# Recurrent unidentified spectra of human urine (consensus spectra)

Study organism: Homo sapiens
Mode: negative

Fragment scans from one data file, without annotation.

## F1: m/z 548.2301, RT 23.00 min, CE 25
96.959 = 8;
154.972 = 10;
413.199 = 59;
481.187 = 18;
548.229 = 1000

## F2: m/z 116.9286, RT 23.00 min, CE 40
99.926 = 1000;
116.928 = 148

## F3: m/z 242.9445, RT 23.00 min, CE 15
146.961 = 91;
174.956 = 1000

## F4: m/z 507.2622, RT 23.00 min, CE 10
370.888 = 21;
507.260 = 1000

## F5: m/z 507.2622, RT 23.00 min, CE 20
125.097 = 272;
166.924 = 6;
174.956 = 7;
234.912 = 18;
242.943 = 9;
251.093 = 85;
284.974 = 8;
302.828 = 6;
302.900 = 10;
421.187 = 153;
507.260 = 1000

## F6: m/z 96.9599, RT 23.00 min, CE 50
78.959 = 138;
79.957 = 1000;
96.960 = 430

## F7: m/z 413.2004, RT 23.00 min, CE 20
168.988 = 12;
368.976 = 7;
413.200 = 1000

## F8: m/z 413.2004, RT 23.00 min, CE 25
96.959 = 24;
168.989 = 11;
413.200 = 1000

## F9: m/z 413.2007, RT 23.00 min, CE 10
368.977 = 21;
413.200 = 1000

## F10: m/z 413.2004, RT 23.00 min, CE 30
96.959 = 88;
168.988 = 12;
413.200 = 1000

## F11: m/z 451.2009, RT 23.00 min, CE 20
80.964 = 154;
383.153 = 16;
451.200 = 1000

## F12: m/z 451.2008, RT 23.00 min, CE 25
80.964 = 762;
383.153 = 30;
451.200 = 1000

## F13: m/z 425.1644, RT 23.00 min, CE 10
424.145 = 8;
425.164 = 1000;
425.255 = 8;
425.291 = 37

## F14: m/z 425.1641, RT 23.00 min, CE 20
424.144 = 6;
425.164 = 1000;
425.290 = 32

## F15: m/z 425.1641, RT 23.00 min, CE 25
365.142 = 6;
425.164 = 1000

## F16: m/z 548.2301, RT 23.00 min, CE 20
154.972 = 13;
413.199 = 27;
481.187 = 38;
548.229 = 1000

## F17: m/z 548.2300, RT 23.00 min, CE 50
74.023 = 29;
79.956 = 22;
96.959 = 1000;
118.941 = 126;
413.199 = 41;
451.215 = 33;
548.229 = 141

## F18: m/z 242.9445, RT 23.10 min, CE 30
118.966 = 60;
146.961 = 1000;
174.956 = 213;
181.160 = 21;
225.150 = 22

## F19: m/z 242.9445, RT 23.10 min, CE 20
146.961 = 411;
174.956 = 1000

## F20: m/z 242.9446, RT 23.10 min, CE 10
174.956 = 1000

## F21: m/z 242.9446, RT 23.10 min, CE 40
57.975 = 20;
118.966 = 454;
146.961 = 1000

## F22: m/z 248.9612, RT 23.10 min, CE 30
68.995 = 21;
92.920 = 71;
100.933 = 27;
112.985 = 1000;
114.949 = 21;
118.966 = 22;
136.910 = 102;
146.961 = 27;
184.002 = 78;
184.999 = 35;
190.852 = 86;
220.929 = 21

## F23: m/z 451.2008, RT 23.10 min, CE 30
80.964 = 1000;
383.153 = 35;
451.200 = 314

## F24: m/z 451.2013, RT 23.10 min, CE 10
383.154 = 5;
451.201 = 1000

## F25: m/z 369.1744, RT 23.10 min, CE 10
368.977 = 56;
369.174 = 1000

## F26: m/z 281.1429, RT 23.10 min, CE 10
280.622 = 83;
280.983 = 9;
281.143 = 1000

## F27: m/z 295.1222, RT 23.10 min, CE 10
294.182 = 7;
295.028 = 36;
295.122 = 1000;
295.191 = 9;
295.227 = 9

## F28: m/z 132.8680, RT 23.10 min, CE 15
76.970 = 21;
87.045 = 20;
104.929 = 6;
104.976 = 6;
132.868 = 1000

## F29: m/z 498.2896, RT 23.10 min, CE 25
294.884 = 16;
369.173 = 51;
460.127 = 9;
498.289 = 1000

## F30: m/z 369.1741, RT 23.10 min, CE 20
96.959 = 7;
168.989 = 24;
218.986 = 7;
369.174 = 1000

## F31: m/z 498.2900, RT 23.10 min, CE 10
498.102 = 11;
498.289 = 1000

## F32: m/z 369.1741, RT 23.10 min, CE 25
96.959 = 35;
168.989 = 26;
218.986 = 5;
369.174 = 1000

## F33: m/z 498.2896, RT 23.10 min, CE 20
294.884 = 14;
304.913 = 8;
369.173 = 7;
460.124 = 7;
498.289 = 1000

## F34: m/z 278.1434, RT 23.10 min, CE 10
277.145 = 29;
278.143 = 1000

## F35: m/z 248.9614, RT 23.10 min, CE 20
100.933 = 23;
112.985 = 1000;
136.910 = 66;
154.973 = 64

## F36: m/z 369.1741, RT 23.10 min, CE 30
96.959 = 130;
168.989 = 21;
369.174 = 1000

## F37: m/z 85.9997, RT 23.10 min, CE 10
84.990 = 9;
85.029 = 18;
85.999 = 1000;
86.061 = 6

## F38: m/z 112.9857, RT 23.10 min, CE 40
68.996 = 1000

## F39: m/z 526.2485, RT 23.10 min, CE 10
526.248 = 1000

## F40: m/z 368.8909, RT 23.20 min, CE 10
164.839 = 138;
164.927 = 390;
165.837 = 66;
170.871 = 32;
174.956 = 218;
232.915 = 1000;
242.944 = 367;
300.812 = 90;
300.830 = 52;
300.902 = 744;
301.812 = 32;
368.889 = 44

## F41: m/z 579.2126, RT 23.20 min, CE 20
223.000 = 33;
297.037 = 29;
402.231 = 35;
498.288 = 46;
533.206 = 1000;
534.209 = 191;
579.213 = 465

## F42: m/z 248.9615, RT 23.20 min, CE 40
57.975 = 191;
58.991 = 62;
60.987 = 90;
61.988 = 35;
68.996 = 427;
79.957 = 448;
86.954 = 28;
92.920 = 257;
100.933 = 229;
112.985 = 1000;
136.909 = 53;
154.973 = 68;
184.002 = 548;
184.999 = 229;
205.160 = 119

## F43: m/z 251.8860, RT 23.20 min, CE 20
86.938 = 39;
95.918 = 42;
99.925 = 22;
112.985 = 36;
130.928 = 59;
137.892 = 733;
139.908 = 1000;
161.866 = 35;
163.882 = 24;
177.861 = 73;
179.877 = 26;
183.898 = 221;
183.914 = 78;
207.895 = 52

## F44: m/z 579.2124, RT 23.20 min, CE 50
71.012 = 135;
78.957 = 250;
118.965 = 164;
142.965 = 617;
144.980 = 67;
152.994 = 113;
156.981 = 193;
168.981 = 167;
170.960 = 1000;
174.955 = 456;
184.975 = 93;
196.976 = 219;
198.955 = 70;
200.970 = 113;
210.955 = 80;
212.970 = 45;
213.978 = 252;
223.000 = 107;
241.010 = 129;
258.976 = 135;
281.247 = 190;
401.200 = 97;
402.231 = 237;
403.234 = 99;
404.247 = 85;
498.289 = 145;
499.293 = 59;
533.207 = 98

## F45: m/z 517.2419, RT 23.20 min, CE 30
75.007 = 21;
449.254 = 1000;
450.257 = 206;
517.241 = 25

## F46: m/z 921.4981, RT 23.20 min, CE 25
449.184 = 50;
449.253 = 1000;
450.256 = 148;
921.497 = 347

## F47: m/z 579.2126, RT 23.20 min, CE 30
78.957 = 34;
102.955 = 25;
142.965 = 40;
152.994 = 66;
170.960 = 45;
174.955 = 73;
187.006 = 23;
223.000 = 107;
241.010 = 72;
258.976 = 147;
281.248 = 126;
297.037 = 58;
402.231 = 142;
403.234 = 45;
404.246 = 60;
498.289 = 71;
499.291 = 37;
533.206 = 1000;
534.210 = 192

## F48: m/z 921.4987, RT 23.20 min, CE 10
921.498 = 1000

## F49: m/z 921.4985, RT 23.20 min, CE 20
449.183 = 34;
449.253 = 522;
450.257 = 71;
921.497 = 1000

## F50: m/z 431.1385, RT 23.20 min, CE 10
364.086 = 7;
431.138 = 1000

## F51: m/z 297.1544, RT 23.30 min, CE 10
92.928 = 7;
297.153 = 1000
